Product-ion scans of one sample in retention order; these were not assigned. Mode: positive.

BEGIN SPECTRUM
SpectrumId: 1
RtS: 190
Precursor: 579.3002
mass	norm. int.
86.065	0.340
120.054	0.435
130.038	0.377
132.076	0.425
159.065	0.442
162.000	0.517
170.039	0.445
177.012	0.385
179.028	0.844
185.077	0.312
186.085	0.375
210.073	0.752
211.126	0.304
222.061	0.416
235.152	0.419
240.085	1.000
258.097	0.735
267.099	0.344
269.133	0.375
292.200	0.350
303.122	0.658
413.206	0.305
END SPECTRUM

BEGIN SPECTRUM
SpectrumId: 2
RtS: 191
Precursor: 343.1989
mass	norm. int.
86.065	0.325
105.042	0.241
112.084	0.222
120.053	0.607
123.054	0.177
130.040	0.293
146.036	0.317
171.128	0.203
227.067	0.210
235.071	0.236
251.065	0.296
263.066	0.395
264.053	0.211
281.078	0.588
291.064	0.424
299.091	0.610
300.099	0.918
309.075	1.000
327.087	0.764
341.148	0.300
341.181	0.255
343.195	0.359
END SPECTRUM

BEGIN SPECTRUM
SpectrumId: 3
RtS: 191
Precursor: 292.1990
mass	norm. int.
74.027	0.091
95.057	0.096
102.026	0.410
105.041	0.062
114.063	0.067
120.040	0.080
120.052	0.072
132.077	0.175
137.072	0.076
145.040	0.134
150.032	0.067
156.021	0.078
160.055	0.119
174.069	0.072
178.086	0.189
202.068	0.243
203.051	0.175
226.069	0.141
244.081	1.000
245.085	0.199
247.080	0.134
292.199	0.348
END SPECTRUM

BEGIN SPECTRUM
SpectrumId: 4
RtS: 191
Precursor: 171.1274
mass	norm. int.
72.011	1.000
83.054	0.222
89.040	0.157
91.023	0.033
115.027	0.032
128.038	0.024
142.034	0.026
143.061	0.025
171.127	0.274
END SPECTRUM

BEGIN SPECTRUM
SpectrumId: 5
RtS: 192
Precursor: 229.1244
mass	norm. int.
93.039	0.021
105.041	0.047
119.060	0.027
127.006	0.068
131.059	0.023
133.075	0.037
140.025	0.203
141.029	0.028
147.094	0.030
151.088	0.064
167.039	1.000
168.041	0.123
175.091	0.045
185.051	0.467
186.053	0.057
227.064	0.022
229.124	0.142
END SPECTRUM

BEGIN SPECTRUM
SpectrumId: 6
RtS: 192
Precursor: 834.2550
mass	norm. int.
86.065	0.138
169.113	0.110
179.028	0.107
208.043	0.115
211.127	0.133
215.123	0.113
230.077	0.100
238.055	0.243
256.067	0.179
273.091	0.164
274.079	0.399
292.197	0.160
319.095	1.000
320.101	0.216
365.104	0.257
386.094	0.519
416.111	0.172
434.117	0.363
452.129	0.320
470.141	0.462
566.316	0.109
832.447	0.121
END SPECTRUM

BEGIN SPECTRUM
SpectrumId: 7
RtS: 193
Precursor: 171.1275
mass	norm. int.
72.011	1.000
77.006	0.029
79.023	0.034
83.054	0.282
89.041	0.262
91.023	0.047
93.039	0.027
103.022	0.027
105.014	0.021
105.040	0.054
111.018	0.026
115.027	0.036
128.036	0.170
129.021	0.021
129.044	0.175
130.050	0.026
141.045	0.079
142.051	0.032
143.062	0.101
155.047	0.026
168.058	0.021
171.127	0.231
END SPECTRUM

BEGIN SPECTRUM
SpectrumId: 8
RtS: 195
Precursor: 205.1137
mass	norm. int.
73.031	0.025
81.039	0.021
91.025	0.040
105.041	0.064
115.026	0.144
116.028	0.022
117.031	0.051
118.036	0.027
119.058	0.026
130.039	0.041
131.045	0.029
132.056	0.155
133.039	0.051
142.042	0.065
143.047	0.050
144.051	0.025
146.038	0.026
159.044	0.060
160.053	1.000
161.056	0.080
END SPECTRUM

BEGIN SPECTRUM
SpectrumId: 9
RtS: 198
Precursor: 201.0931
mass	norm. int.
67.020	0.157
77.006	0.080
81.038	0.124
91.024	0.492
93.039	0.365
95.056	1.000
96.060	0.109
103.023	0.096
105.016	0.081
105.039	0.135
106.037	0.086
109.073	0.385
117.042	0.208
119.060	0.078
128.036	0.090
129.042	0.097
137.072	0.241
142.043	0.083
145.077	0.120
155.063	0.203
160.056	0.121
184.093	0.114
END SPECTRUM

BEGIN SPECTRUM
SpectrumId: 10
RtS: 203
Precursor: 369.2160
mass	norm. int.
81.038	0.017
125.999	0.071
127.007	0.160
130.041	0.020
131.061	0.016
154.136	0.043
185.078	0.114
186.084	0.018
205.151	0.109
209.112	0.026
211.162	0.035
236.134	0.017
239.140	0.051
241.088	0.019
257.172	0.047
267.139	0.332
268.141	0.050
283.137	0.034
326.213	0.077
327.217	0.025
367.201	0.090
369.216	1.000
END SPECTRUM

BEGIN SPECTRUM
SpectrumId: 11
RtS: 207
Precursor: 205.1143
mass	norm. int.
91.023	0.040
105.041	0.037
115.026	0.107
117.030	0.058
119.021	0.035
131.048	0.022
132.055	0.158
133.040	0.054
142.041	0.058
143.046	0.024
144.020	0.085
145.022	0.020
159.046	0.078
160.053	1.000
161.056	0.090
END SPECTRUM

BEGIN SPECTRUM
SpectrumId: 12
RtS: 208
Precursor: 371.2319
mass	norm. int.
86.064	0.057
107.056	0.037
109.072	0.031
127.005	0.058
145.078	0.031
146.034	0.033
149.074	0.035
154.136	0.073
160.058	0.034
163.054	0.031
185.077	0.151
186.084	0.051
196.079	0.045
211.161	0.043
224.090	0.092
236.133	0.086
237.137	0.042
270.098	0.103
337.152	0.093
369.174	0.042
369.216	0.111
371.232	1.000
END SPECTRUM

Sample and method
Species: Amanita porphyria
Mass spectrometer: impact HD
Material: mushroom fruiting body tissue
Extract: methanol
Setting: wild collected, mushroom festival, rural
Project: Mount Pisgah Mushrooms 2019 Samples
Tags: Mushrooms, Mount Pisgah
Repository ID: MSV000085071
